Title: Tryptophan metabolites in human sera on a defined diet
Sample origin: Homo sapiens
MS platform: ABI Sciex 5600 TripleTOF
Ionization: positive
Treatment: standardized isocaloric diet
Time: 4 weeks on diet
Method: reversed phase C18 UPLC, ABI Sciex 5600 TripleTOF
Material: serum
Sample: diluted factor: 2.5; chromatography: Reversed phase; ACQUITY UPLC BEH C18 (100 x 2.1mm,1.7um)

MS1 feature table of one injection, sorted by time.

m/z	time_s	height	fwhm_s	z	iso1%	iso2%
385.301	787	1.8e3	11	-	-	-
290.240	787	1.4e3	18	-	-	-
469.340	787	9.0e2	7	-	-	-
426.406	789	4.8e3	9	1	32	-
468.361	791	1.2e4	7	-	-	-
353.231	791	2.3e3	12	-	-	-
421.267	791	2.2e3	16	-	-	-
381.277	791	1.2e3	16	-	-	-
491.354	791	1.0e3	23	-	-	-
414.316	791	8.6e2	21	-	-	-
319.277	794	1.8e3	16	-	-	-
325.234	794	1.4e3	12	-	-	-
362.306	794	1.1e3	14	-	-	-
437.346	794	9.2e2	7	-	-	-
380.297	796	3.6e4	7	-	-	-
397.300	796	5.4e3	9	1	24	8
409.387	796	2.6e3	9	-	-	-
339.250	796	1.6e3	11	-	-	-
427.316	798	1.7e4	7	-	-	-
471.348	798	1.1e4	9	1	28	7
489.360	798	8.1e3	9	-	-	-
429.323	798	1.1e3	9	-	-	-
443.373	798	9.5e2	11	-	-	-
257.201	800	5.9e4	7	1	15	-
468.360	800	5.5e4	7	1	43	-
278.277	800	1.5e4	16	1	16	-
279.187	800	1.0e4	7	1	14	-
318.275	800	9.9e3	16	-	-	-
171.118	800	3.0e3	9	-	-	-
261.249	800	2.0e3	18	1	21	-
423.246	800	1.5e3	11	-	-	-
401.263	800	1.1e3	9	-	-	-
125.107	800	1.1e3	14	-	-	-
312.193	803	5.2e3	11	-	-	-
336.287	803	4.3e3	7	-	-	-
475.377	803	3.9e3	9	-	-	-
314.302	803	2.1e3	11	-	-	-
334.177	803	1.7e3	7	-	-	-
453.393	803	1.2e3	9	-	-	-
415.349	803	9.4e2	7	-	-	-
357.318	805	1.4e4	11	-	-	-
439.315	805	4.3e3	14	-	-	-
353.268	805	4.2e3	14	-	-	-
476.347	805	3.5e3	16	-	-	-
313.271	805	2.8e3	11	-	-	-
454.336	805	2.6e3	11	2	40	-
417.331	805	2.5e3	14	1	29	-
275.191	805	1.6e3	9	-	-	-
498.366	805	1.6e3	11	2	53	-
398.258	805	1.5e3	11	-	-	-
432.355	805	1.3e3	11	-	-	-
443.341	805	1.2e3	11	2	27	-
473.873	805	1.0e3	11	-	-	-
375.330	805	9.9e2	16	-	-	-
476.853	805	9.8e2	9	-	-	-
298.305	805	8.5e2	9	-	-	-
429.423	807	4.5e3	9	1	20	-
382.314	807	3.7e3	9	-	-	-
270.271	807	1.8e3	9	1	18	-
331.298	807	1.0e3	11	-	-	-
451.856	807	9.4e2	9	-	-	-
294.274	810	6.5e3	12	1	26	-
316.258	810	6.3e3	12	1	24	-
413.313	810	3.1e3	37	-	-	-
334.271	810	2.8e3	18	1	27	-
410.304	810	2.3e3	9	2	46	-
432.319	810	2.2e3	14	2	41	-
391.328	810	1.8e3	39	1	39	16
388.288	810	1.4e3	16	2	36	-
485.365	812	5.7e4	7	1	31	7
452.329	812	4.8e3	14	-	-	-
445.389	812	1.7e3	12	-	-	-
413.184	812	1.6e3	7	-	-	-
454.439	812	1.5e3	9	-	-	-
307.296	812	1.4e3	16	1	28	-
271.235	812	1.3e3	9	-	-	-
351.201	812	1.2e3	11	-	-	-
280.293	814	6.3e4	9	1	20	-
494.379	814	4.5e4	12	1	48	-
320.290	814	2.7e4	21	1	20	-
263.265	814	9.4e3	9	1	18	2
245.252	814	3.0e3	9	-	-	-
437.262	814	2.7e3	12	-	-	-
229.166	814	1.6e3	9	-	-	-
415.279	814	1.4e3	12	-	-	-
412.320	817	2.0e3	12	-	-	-
414.315	817	1.1e3	18	-	-	-
364.322	817	8.8e2	25	1	33	-
483.861	819	1.7e3	14	-	-	-
228.219	819	1.0e3	16	-	-	-
339.250	819	9.3e2	7	-	-	-
336.287	821	3.6e3	11	1	32	-
453.332	821	2.5e3	9	-	-	-
480.880	821	1.5e3	11	2	51	-
497.397	821	1.4e3	21	-	-	-
472.366	821	1.1e3	14	2	60	-
482.377	823	3.3e4	7	1	34	-
296.290	823	2.5e4	16	-	-	-
318.274	823	2.0e4	9	-	-	-
461.343	823	3.5e3	9	2	48	-
439.327	823	3.0e3	7	2	55	-
450.350	823	1.5e3	9	-	-	-
458.865	823	1.4e3	9	2	63	-
436.849	823	1.0e3	14	-	-	-
428.336	823	9.8e2	7	-	-	-
257.255	826	1.7e3	11	-	-	-
257.202	826	1.0e3	9	-	-	-
246.255	826	9.3e2	11	-	-	-
478.346	828	4.1e4	7	1	20	2
499.381	828	1.8e3	14	-	-	-
279.678	828	1.4e3	7	2	29	-
395.295	833	1.8e3	7	2	45	-
417.313	833	1.8e3	14	2	39	-
489.396	833	1.4e3	11	-	-	-
282.307	833	8.9e2	9	-	-	-
413.313	835	3.6e3	16	-	-	-
278.277	835	9.7e2	25	-	-	-
497.398	837	5.0e4	7	1	18	3
267.675	837	1.1e3	9	-	-	-
277.246	837	9.6e2	9	-	-	-
295.257	837	9.1e2	9	-	-	-
297.294	840	5.6e3	25	-	-	-
319.278	840	4.4e3	14	-	-	-
490.368	840	3.8e3	11	2	52	-
279.262	840	2.3e3	25	1	19	-
425.333	840	2.1e3	9	1	26	-
479.377	840	1.7e3	14	2	43	-
487.890	840	1.6e3	11	2	69	-
369.392	842	3.1e4	94	1	34	4
367.287	842	5.3e3	11	-	-	-
468.353	842	4.3e3	14	2	53	-
235.193	842	1.9e3	11	-	-	-
457.358	842	1.8e3	11	2	41	-
241.205	842	1.6e3	18	-	-	-
465.874	842	1.6e3	11	2	57	-
451.282	844	1.2e4	7	1	23	-
429.297	844	9.1e3	9	1	26	-
56.053	846	1.7e3	18	-	-	-
446.838	846	1.3e3	7	-	-	-
353.268	846	1.2e3	12	-	-	-
435.344	846	1.0e3	9	2	37	-
443.857	846	9.2e2	16	2	50	-
496.394	849	4.4e5	9	-	-	-
497.398	849	3.2e5	7	1	23	3
454.344	849	8.0e3	16	1	20	-
478.384	849	5.4e3	7	-	-	-
267.676	851	2.5e3	9	-	-	-
494.823	851	2.2e3	14	-	-	-
480.362	853	2.9e3	9	1	33	-
476.349	853	1.5e3	9	-	-	-
365.176	853	1.3e3	9	1	24	-
281.278	856	2.3e3	11	1	14	-
402.306	856	1.6e3	9	2	36	-
424.321	856	1.4e3	9	2	63	-
401.332	856	1.1e3	7	1	21	-
350.269	856	9.9e2	11	-	-	-
465.298	858	1.4e4	7	1	25	-
320.291	858	1.2e4	11	1	22	-
298.306	858	7.6e3	11	1	22	4
443.314	858	6.1e3	7	1	30	-
445.365	858	9.8e2	7	-	-	-
335.162	860	1.4e4	9	-	-	-
313.177	860	2.7e3	11	-	-	-
149.037	860	2.4e3	9	-	-	-
205.106	860	2.4e3	9	-	-	-
91.061	860	1.2e3	9	-	-	-
393.267	860	8.9e2	9	-	-	-
485.368	863	1.2e3	11	-	-	-
284.325	865	2.1e4	14	1	19	2
481.368	865	3.7e3	9	-	-	-
280.685	865	2.1e3	7	-	-	-
480.399	867	1.8e4	14	1	29	-
298.306	867	1.0e4	14	1	26	-
438.347	867	2.8e3	7	-	-	-
439.352	867	1.4e3	14	-	-	-
482.415	869	1.1e4	9	-	-	-
475.362	869	1.6e3	16	2	56	-
393.269	869	1.1e3	7	-	-	-
320.291	872	1.2e4	12	1	23	3
308.328	872	6.3e3	14	1	24	-
463.286	872	4.4e3	14	-	-	-
348.326	872	4.0e3	9	1	24	-
301.174	872	2.6e3	9	1	19	-
287.231	872	1.5e3	9	-	-	-
280.293	874	8.3e3	14	-	-	-
263.264	874	1.5e3	16	1	19	-
453.346	874	1.3e3	11	2	38	-
413.313	876	3.2e3	32	1	40	5
489.338	876	1.4e3	11	1	27	-
449.340	876	1.4e3	18	1	33	-
480.321	879	2.6e3	9	1	26	-
425.337	879	1.7e3	23	1	25	16
257.274	879	1.5e3	11	1	16	-
474.360	879	1.5e3	9	-	-	-
465.335	879	1.4e3	16	1	33	-
407.325	879	1.0e3	14	-	-	-
214.202	883	1.1e4	9	-	-	-
212.186	883	7.6e3	14	-	-	-
197.173	883	2.7e3	7	-	-	-
195.157	883	2.6e3	11	-	-	-
464.365	883	1.1e3	9	-	-	-
222.168	886	8.8e2	11	-	-	-
431.328	886	8.5e2	21	2	29	-
479.315	888	1.2e4	7	-	-	-
457.332	888	6.8e3	21	-	-	-
200.184	888	2.3e3	9	-	-	-
228.255	892	2.0e4	14	-	-	-
324.324	892	3.3e3	18	1	23	-
346.310	892	2.2e3	23	1	33	-
60.048	892	1.7e3	218	-	-	-
186.167	892	1.4e3	14	-	-	-
214.202	895	9.5e3	9	-	-	-
207.180	895	5.6e3	12	-	-	-
236.186	895	4.2e3	14	1	16	-
451.215	895	2.8e3	9	1	18	-
197.173	895	2.6e3	11	-	-	-
179.160	895	1.1e3	23	-	-	-
235.178	895	1.0e3	12	-	-	-
473.201	895	9.5e2	9	-	-	-
352.284	899	2.1e4	11	1	27	4
194.134	899	3.8e3	7	1	14	-
306.274	899	3.5e3	14	1	17	-
165.128	899	2.7e3	7	-	-	-
350.269	899	2.5e3	16	-	-	-
312.287	899	2.0e3	11	-	-	-
375.363	899	1.4e3	14	1	22	-
172.149	902	4.1e3	7	-	-	-
170.134	902	4.1e3	7	-	-	-
155.121	902	3.3e3	7	-	-	-
153.105	902	2.9e3	7	-	-	-
135.092	902	2.1e3	7	-	-	-
109.110	902	2.0e3	7	-	-	-
324.325	902	1.6e3	9	1	25	-
346.309	902	1.1e3	9	-	-	-
125.106	902	1.0e3	9	-	-	-
410.809	904	1.0e3	34	2	67	-
401.337	904	1.0e3	9	1	23	-
478.382	904	8.4e2	21	-	-	-
186.166	906	3.0e3	9	-	-	-
169.138	906	1.6e3	14	-	-	-
482.373	909	1.6e3	12	-	-	-
493.333	911	1.4e4	7	1	24	-
471.349	911	6.9e3	9	1	22	5
488.378	911	1.6e3	9	-	-	-
278.277	913	9.4e2	18	1	30	-
343.286	913	8.7e2	11	-	-	-
254.274	915	2.3e4	7	1	17	-
172.149	915	1.5e4	7	-	-	-
155.120	915	1.1e4	7	-	-	-
352.284	915	1.1e4	9	1	21	-
109.110	915	6.2e3	9	-	-	-
194.134	915	5.2e3	9	1	11	-
171.117	915	3.1e3	9	-	-	-
165.128	915	3.1e3	7	-	-	-
306.273	915	3.0e3	7	1	18	-
153.105	915	2.5e3	9	-	-	-
125.106	915	2.1e3	9	-	-	-
409.301	918	1.1e3	9	1	25	-
310.343	920	6.4e4	11	1	24	-
293.315	920	1.0e3	14	1	24	-
312.355	922	2.9e3	18	1	17	-
349.312	922	1.1e3	7	-	-	-
315.208	922	1.0e3	9	1	22	-
309.237	925	1.3e3	9	-	-	-
482.378	927	8.2e3	7	1	25	-
281.693	927	1.7e3	12	-	-	-
254.274	929	7.9e3	9	1	19	-
421.303	936	2.3e3	9	-	-	-
399.318	936	1.3e3	7	1	26	-
473.398	936	1.0e3	9	1	41	-
429.367	938	1.3e3	16	-	-	-
283.293	941	1.3e4	14	1	28	4
265.280	941	9.1e3	14	-	-	-
451.215	941	5.8e3	9	1	29	7
247.267	941	3.2e3	11	1	24	-
266.284	941	2.9e3	11	1	9	-
473.201	941	2.5e3	9	1	21	-
384.368	941	1.1e3	37	2	60	-
199.189	941	1.0e3	9	1	13	-
495.183	941	1.0e3	9	-	-	-
213.206	941	9.9e2	9	-	-	-
227.223	941	9.4e2	9	-	-	-
281.277	941	9.1e2	11	-	-	-
348.325	943	2.5e3	9	1	35	13
326.341	943	2.1e3	9	1	21	-
308.327	943	1.3e3	16	-	-	-
280.292	948	6.6e4	9	1	22	2
263.264	948	7.6e3	9	1	17	-
485.365	948	7.0e3	9	1	26	-
449.199	948	2.7e3	12	1	24	-
469.441	948	2.5e3	14	1	35	5
245.251	948	1.9e3	9	-	-	-
336.362	948	1.8e3	9	1	25	-
302.277	948	1.8e3	9	-	-	-
491.426	948	1.6e3	16	1	37	7
280.293	961	7.4e4	14	1	26	3
263.264	961	1.0e4	14	1	20	-
245.251	961	2.6e3	16	1	19	-
302.278	961	2.4e3	14	1	20	-
310.344	968	3.4e3	16	1	24	6
343.324	968	1.1e3	41	1	19	-
268.291	973	1.7e3	9	1	25	-
380.319	975	1.5e3	9	-	-	-
228.219	975	8.8e2	9	-	-	-
303.265	982	1.5e3	7	-	-	-
283.293	984	8.5e2	18	1	29	-
499.383	987	1.6e3	7	-	-	-
355.323	987	1.1e3	11	-	-	-
380.319	989	4.6e3	9	1	24	-
200.184	989	2.9e3	9	-	-	-
336.316	989	1.1e3	23	-	-	-
183.155	989	1.1e3	9	-	-	-
222.168	989	9.7e2	9	-	-	-
163.126	989	8.9e2	9	-	-	-
321.350	996	3.4e3	23	1	25	7
435.321	996	1.4e3	16	1	30	-
487.415	996	1.0e3	18	-	-	-
228.219	996	8.7e2	9	-	-	-
279.262	998	1.3e4	9	1	20	-
337.311	998	1.6e3	25	-	-	-
329.307	998	9.9e2	28	1	16	-
338.378	1001	1.2e5	25	1	38	5
437.336	1003	3.7e3	7	1	29	-
360.363	1003	1.4e3	23	-	-	-
415.351	1003	1.3e3	7	-	-	-
339.150	1003	1.2e3	21	-	-	-
443.384	1003	8.7e2	16	-	-	-
256.289	1012	1.7e5	9	1	24	4
278.275	1012	1.2e3	7	-	-	-
255.485	1014	3.2e3	7	-	-	-
380.318	1014	2.5e3	7	1	28	-
356.334	1014	2.1e3	32	2	66	-
200.184	1014	2.1e3	9	-	-	-
343.325	1014	1.4e3	9	-	-	-
193.162	1014	1.0e3	9	-	-	-
281.277	1014	9.1e2	32	-	-	-
334.307	1014	8.8e2	7	-	-	-
54.012	1019	6.7e3	32	-	-	-
413.312	1024	1.3e4	30	1	34	8
391.328	1024	8.4e3	23	1	30	7
279.188	1024	1.5e3	21	1	30	-
149.037	1024	1.5e3	23	1	9	-
399.370	1024	1.3e3	11	1	35	-
261.176	1024	1.1e3	23	1	28	-
354.253	1028	9.4e2	11	1	26	-
280.293	1028	8.9e2	9	-	-	-
352.256	1028	8.9e2	9	-	-	-
122.106	1035	9.8e2	30	-	-	-
282.308	1049	2.3e5	14	1	31	4
281.421	1051	2.8e3	18	-	-	-
329.283	1051	1.4e3	12	-	-	-
265.280	1053	1.0e4	16	1	23	2
269.254	1053	7.3e3	11	1	30	-
247.268	1053	4.0e3	16	-	-	-
304.293	1053	3.7e3	18	-	-	-
237.246	1053	3.5e3	9	1	17	-
255.258	1053	3.0e3	7	-	-	-
283.168	1053	2.9e3	16	-	-	-
248.270	1053	1.5e3	9	-	-	-
219.233	1053	1.3e3	11	-	-	-
495.382	1053	8.6e2	11	-	-	-
54.012	1063	5.9e3	23	1	2	-
283.312	1067	4.6e4	16	1	12	1
60.048	1067	1.0e3	21	-	-	-
265.280	1070	7.2e3	11	-	-	-
283.012	1070	5.1e3	9	-	-	-
247.267	1070	4.1e3	9	1	26	-
304.293	1070	2.7e3	9	-	-	-
281.420	1070	2.4e3	11	-	-	-
266.284	1070	2.3e3	9	1	5	-
283.794	1070	2.0e3	16	-	-	-
283.169	1070	1.5e3	9	-	-	-
398.807	1070	1.0e3	25	-	-	-
282.308	1072	1.2e5	16	-	-	-
56.052	1072	9.5e2	23	-	-	-
305.280	1081	5.3e3	9	1	25	-
177.144	1088	9.7e2	9	-	-	-
338.378	1090	9.2e2	32	1	29	8
343.324	1102	1.1e4	34	2	48	-
270.307	1104	1.5e3	9	1	17	-
281.277	1106	1.1e4	12	1	20	-
263.264	1106	1.0e4	12	1	19	-
245.252	1106	2.0e3	12	1	21	-
357.339	1106	1.0e3	9	1	22	-
184.091	1113	8.8e2	53	-	-	-
282.309	1116	1.3e3	11	-	-	-
331.299	1116	1.2e3	9	1	27	-
56.053	1143	8.8e2	76	-	-	-
369.392	1145	2.8e3	21	1	37	4
408.353	1145	2.1e3	14	1	23	5
478.383	1145	1.9e3	9	1	32	-
398.807	1145	1.7e3	9	2	75	-
342.316	1145	1.2e3	9	2	54	-
399.814	1145	1.1e3	9	2	57	-
228.219	1145	1.1e3	9	1	19	-
412.824	1145	1.1e3	14	1	26	-
226.203	1145	1.1e3	9	1	22	-
357.341	1145	1.1e3	14	2	59	-
411.817	1145	9.0e2	9	-	-	-
60.048	1148	9.5e2	87	-	-	-
